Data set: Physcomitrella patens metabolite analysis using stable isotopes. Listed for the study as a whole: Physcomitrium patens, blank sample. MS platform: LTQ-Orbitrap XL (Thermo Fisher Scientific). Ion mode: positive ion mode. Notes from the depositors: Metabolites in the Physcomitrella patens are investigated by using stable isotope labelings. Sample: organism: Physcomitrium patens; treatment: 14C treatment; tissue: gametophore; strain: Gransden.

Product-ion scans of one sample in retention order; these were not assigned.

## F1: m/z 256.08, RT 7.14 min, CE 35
124.07 (100)

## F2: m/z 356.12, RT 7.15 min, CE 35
177.10 (50), 178.17 (15), 337.52 (4), 338.13 (16), 338.88 (100), 339.79 (80), 340.71 (2)

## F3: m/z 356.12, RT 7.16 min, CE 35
177.00 (47), 268.23 (2), 310.19 (1), 336.86 (2), 338.06 (25), 338.79 (100)

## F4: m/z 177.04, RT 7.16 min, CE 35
95.04 (6), 129.15 (8), 132.92 (1), 134.15 (4), 141.04 (100), 149.02 (2), 159.02 (7)

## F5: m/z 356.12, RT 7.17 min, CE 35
177.10 (13), 178.08 (17), 179.13 (9), 229.18 (2), 230.29 (1), 295.93 (2), 322.44 (1), 339.76 (13), 340.74 (100)

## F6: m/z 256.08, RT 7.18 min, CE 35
124.02 (100), 155.10 (2)

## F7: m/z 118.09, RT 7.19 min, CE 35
72.08 (100), 73.11 (16)

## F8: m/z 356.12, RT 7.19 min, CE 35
177.04 (31), 178.18 (25), 229.23 (1), 269.12 (2), 312.31 (1), 337.55 (1), 338.34 (3), 339.17 (29), 339.83 (100)

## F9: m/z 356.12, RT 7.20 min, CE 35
177.01 (38), 268.07 (2), 337.48 (6), 338.67 (100)

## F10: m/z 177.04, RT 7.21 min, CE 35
61.04 (1), 95.02 (7), 129.03 (7), 131.16 (1), 132.99 (4), 134.03 (7), 141.00 (100), 147.07 (2), 149.03 (3), 158.99 (9)

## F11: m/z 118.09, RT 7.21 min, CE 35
72.13 (29), 73.10 (100)

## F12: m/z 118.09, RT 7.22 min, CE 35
72.07 (100), 73.11 (17)

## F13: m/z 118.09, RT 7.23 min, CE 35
72.14 (28), 73.09 (100)

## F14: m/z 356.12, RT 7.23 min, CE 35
177.07 (25), 178.15 (21), 229.30 (2), 269.04 (3), 295.00 (2), 312.04 (2), 338.26 (3), 338.96 (13), 339.78 (100)

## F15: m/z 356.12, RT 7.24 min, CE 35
177.03 (56), 258.07 (1), 267.20 (1), 268.16 (5), 292.95 (1), 302.80 (1), 310.24 (1), 338.08 (34), 338.81 (100)

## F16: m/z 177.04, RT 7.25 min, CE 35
61.05 (3), 95.03 (7), 129.05 (8), 131.01 (1), 132.98 (9), 134.10 (8), 140.99 (100), 147.01 (4), 149.00 (6), 159.08 (14)

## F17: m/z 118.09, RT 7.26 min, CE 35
72.24 (32), 73.04 (100)

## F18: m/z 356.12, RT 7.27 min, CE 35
177.06 (22), 178.12 (18), 266.99 (1), 269.15 (3), 295.14 (1), 312.16 (1), 338.17 (2), 338.93 (15), 339.75 (100), 341.10 (2)

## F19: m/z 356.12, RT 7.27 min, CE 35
177.11 (38), 266.01 (1), 267.18 (2), 268.13 (5), 286.03 (1), 294.01 (1), 310.40 (1), 337.55 (8), 338.68 (100)

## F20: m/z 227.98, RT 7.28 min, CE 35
114.06 (17), 139.97 (6), 157.89 (20), 168.02 (51), 184.01 (100), 186.07 (18), 189.02 (6), 194.06 (3), 202.07 (3), 211.91 (15)

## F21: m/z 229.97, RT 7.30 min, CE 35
114.04 (18), 140.04 (5), 157.86 (20), 167.99 (46), 184.02 (100), 185.98 (16), 189.00 (6), 193.95 (2), 201.88 (3), 211.89 (15)

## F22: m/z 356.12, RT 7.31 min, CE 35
177.04 (34), 267.13 (3), 268.20 (5), 310.07 (2), 311.03 (2), 315.08 (2), 320.11 (1), 336.96 (4), 337.69 (3), 338.65 (100)

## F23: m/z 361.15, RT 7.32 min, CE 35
181.05 (5), 199.09 (7), 245.12 (5), 290.06 (13), 299.00 (6), 308.09 (9), 325.15 (31), 325.99 (82), 343.08 (25), 343.80 (100)

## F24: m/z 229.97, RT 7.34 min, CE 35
114.01 (17), 140.06 (5), 157.88 (20), 168.12 (45), 183.97 (100), 186.09 (16), 189.08 (5), 193.99 (4), 201.90 (3), 211.90 (14)

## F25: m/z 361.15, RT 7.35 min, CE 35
199.23 (5), 245.17 (5), 289.94 (11), 299.13 (4), 307.12 (4), 308.11 (7), 325.20 (36), 326.05 (70), 342.66 (11), 343.70 (100)

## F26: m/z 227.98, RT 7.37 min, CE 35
113.98 (18), 140.05 (6), 157.88 (19), 167.99 (48), 183.99 (100), 186.16 (12), 188.98 (6), 194.02 (4), 201.87 (3), 211.87 (14)

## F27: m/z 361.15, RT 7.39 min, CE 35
199.12 (5), 245.25 (6), 271.01 (6), 289.92 (11), 307.83 (12), 314.94 (5), 324.95 (12), 325.85 (100), 342.79 (17), 343.84 (91)

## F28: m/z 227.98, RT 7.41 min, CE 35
114.09 (24), 158.02 (20), 168.01 (49), 169.04 (15), 184.03 (100), 185.00 (33), 185.98 (12), 189.96 (8), 212.05 (17), 213.05 (8)

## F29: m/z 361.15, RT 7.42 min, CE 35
181.10 (7), 270.91 (6), 290.05 (9), 307.96 (13), 314.89 (6), 325.16 (26), 326.01 (88), 342.47 (9), 343.26 (48), 343.94 (100)

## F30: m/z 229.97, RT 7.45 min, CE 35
113.99 (22), 157.86 (22), 168.00 (44), 169.06 (12), 183.97 (100), 185.01 (30), 186.05 (11), 211.20 (7), 212.01 (12), 213.00 (8)

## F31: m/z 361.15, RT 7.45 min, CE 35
199.21 (7), 277.76 (8), 289.96 (11), 308.06 (11), 317.10 (6), 324.61 (12), 325.27 (9), 325.93 (100), 342.95 (30), 343.80 (99)

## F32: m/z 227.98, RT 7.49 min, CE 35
114.06 (23), 157.88 (20), 167.98 (44), 169.01 (13), 183.95 (100), 185.00 (30), 186.04 (11), 189.93 (5), 212.03 (14), 212.99 (7)

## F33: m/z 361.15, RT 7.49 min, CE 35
199.15 (5), 270.97 (5), 277.77 (7), 289.30 (6), 290.09 (9), 307.96 (8), 324.43 (5), 325.74 (81), 342.53 (6), 343.72 (100)

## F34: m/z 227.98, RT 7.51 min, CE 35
114.00 (21), 157.84 (13), 159.01 (17), 168.01 (16), 169.01 (43), 184.01 (35), 185.01 (100), 187.00 (13), 189.86 (21), 212.93 (24)

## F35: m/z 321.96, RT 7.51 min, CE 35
188.88 (3), 232.98 (24), 249.07 (2), 260.96 (69), 276.98 (25), 277.98 (14), 278.99 (100), 282.09 (2), 287.04 (19), 304.88 (61)

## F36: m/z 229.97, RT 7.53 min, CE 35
113.99 (26), 157.91 (23), 168.04 (47), 169.12 (15), 183.95 (100), 184.99 (34), 186.06 (12), 211.19 (7), 212.01 (14), 213.03 (8)

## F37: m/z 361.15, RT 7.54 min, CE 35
270.96 (8), 289.57 (9), 307.94 (10), 314.84 (5), 316.99 (5), 324.76 (8), 325.81 (100), 342.53 (7), 343.21 (26), 343.82 (83)

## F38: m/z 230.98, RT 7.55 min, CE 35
114.02 (21), 157.76 (12), 158.94 (20), 168.06 (17), 169.03 (43), 184.01 (32), 184.97 (100), 187.05 (13), 189.91 (23), 212.91 (23)

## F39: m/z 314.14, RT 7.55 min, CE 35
114.22 (5), 117.15 (5), 135.02 (100), 272.46 (6), 273.09 (13), 278.92 (19), 286.08 (10), 290.84 (5), 295.78 (30), 296.77 (85)

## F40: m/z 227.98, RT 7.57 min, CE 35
114.01 (24), 139.97 (6), 157.86 (21), 168.02 (46), 169.12 (13), 183.97 (100), 185.00 (31), 186.01 (11), 211.26 (8), 212.07 (12)

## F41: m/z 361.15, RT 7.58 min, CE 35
277.87 (9), 290.05 (13), 307.98 (11), 314.92 (12), 316.02 (8), 319.87 (8), 324.93 (21), 325.81 (100), 343.22 (74), 343.96 (63)

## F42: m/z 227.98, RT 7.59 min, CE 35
113.98 (22), 157.83 (12), 158.99 (18), 168.00 (15), 169.10 (46), 184.14 (40), 185.00 (100), 187.05 (11), 189.98 (25), 213.05 (20)

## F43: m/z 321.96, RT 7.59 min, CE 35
188.99 (2), 206.93 (3), 232.95 (24), 249.07 (2), 260.93 (67), 276.95 (28), 278.01 (16), 278.96 (100), 286.99 (20), 304.91 (56)

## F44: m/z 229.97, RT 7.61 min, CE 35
113.96 (24), 157.88 (23), 167.97 (48), 169.00 (14), 183.91 (100), 185.01 (32), 186.06 (11), 211.19 (7), 212.02 (14), 212.93 (7)

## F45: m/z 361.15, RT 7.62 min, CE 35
199.14 (5), 270.94 (6), 289.78 (16), 298.66 (5), 307.90 (5), 314.70 (6), 317.08 (6), 324.99 (10), 325.75 (68), 343.71 (100)

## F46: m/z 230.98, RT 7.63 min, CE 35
113.98 (21), 157.93 (14), 158.99 (18), 168.01 (16), 169.08 (46), 184.01 (30), 184.98 (100), 187.03 (15), 189.88 (28), 212.94 (24)

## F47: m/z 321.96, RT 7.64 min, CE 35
189.04 (2), 207.05 (2), 233.01 (28), 259.98 (2), 261.04 (64), 276.96 (31), 278.00 (15), 279.12 (100), 286.98 (22), 304.93 (53)

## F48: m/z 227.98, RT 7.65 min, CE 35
114.00 (23), 157.85 (22), 168.07 (45), 169.06 (13), 183.98 (100), 184.96 (28), 186.06 (10), 190.04 (10), 212.00 (15), 212.99 (7)

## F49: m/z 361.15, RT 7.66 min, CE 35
289.91 (12), 307.95 (13), 314.83 (13), 316.91 (10), 319.88 (11), 325.13 (33), 325.90 (100), 343.01 (75), 343.82 (85), 351.97 (10)

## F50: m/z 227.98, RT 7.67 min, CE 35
114.06 (19), 158.12 (14), 158.98 (18), 167.95 (15), 169.04 (46), 184.02 (34), 185.02 (100), 187.07 (11), 189.89 (34), 212.91 (20)

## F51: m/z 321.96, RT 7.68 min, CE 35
189.14 (2), 207.01 (2), 233.01 (28), 261.04 (64), 276.98 (25), 278.16 (20), 279.11 (100), 281.94 (2), 286.91 (19), 304.94 (52)

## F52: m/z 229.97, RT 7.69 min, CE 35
113.96 (24), 157.83 (24), 168.04 (46), 169.03 (11), 184.06 (100), 185.01 (31), 185.99 (10), 189.94 (10), 211.98 (12), 213.03 (9)

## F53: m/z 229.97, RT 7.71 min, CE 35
113.97 (20), 158.05 (11), 159.04 (21), 168.00 (16), 169.02 (47), 184.01 (31), 185.02 (100), 186.97 (11), 189.97 (33), 212.99 (24)

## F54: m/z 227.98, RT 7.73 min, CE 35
113.97 (24), 157.84 (23), 167.95 (47), 169.07 (16), 183.97 (100), 185.02 (34), 186.02 (10), 190.01 (11), 211.12 (8), 212.00 (14)

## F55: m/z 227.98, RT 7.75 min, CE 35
113.97 (22), 157.97 (13), 159.08 (24), 168.06 (16), 169.05 (50), 184.11 (42), 185.00 (100), 187.05 (14), 189.90 (46), 212.93 (27)

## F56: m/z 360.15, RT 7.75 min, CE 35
270.95 (16), 289.87 (13), 298.86 (10), 307.88 (17), 314.81 (22), 319.83 (12), 325.32 (52), 326.04 (81), 342.85 (47), 343.83 (100)

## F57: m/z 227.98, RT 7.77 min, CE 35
114.00 (28), 157.88 (23), 168.01 (45), 169.04 (15), 183.35 (9), 184.02 (100), 185.00 (34), 186.00 (10), 190.01 (13), 211.98 (15)

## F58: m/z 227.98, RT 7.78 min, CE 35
114.02 (21), 157.87 (15), 158.89 (25), 167.95 (15), 169.00 (50), 184.02 (31), 184.99 (100), 187.12 (13), 189.90 (46), 212.90 (21)

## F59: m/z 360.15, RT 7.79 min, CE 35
127.22 (8), 276.75 (9), 288.90 (10), 307.01 (9), 313.88 (8), 319.02 (15), 323.99 (21), 324.98 (100), 341.78 (27), 342.88 (69)

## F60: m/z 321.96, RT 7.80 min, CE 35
189.03 (2), 232.92 (22), 249.03 (3), 260.95 (56), 276.99 (24), 278.00 (16), 278.96 (100), 282.04 (3), 287.01 (17), 304.95 (52)
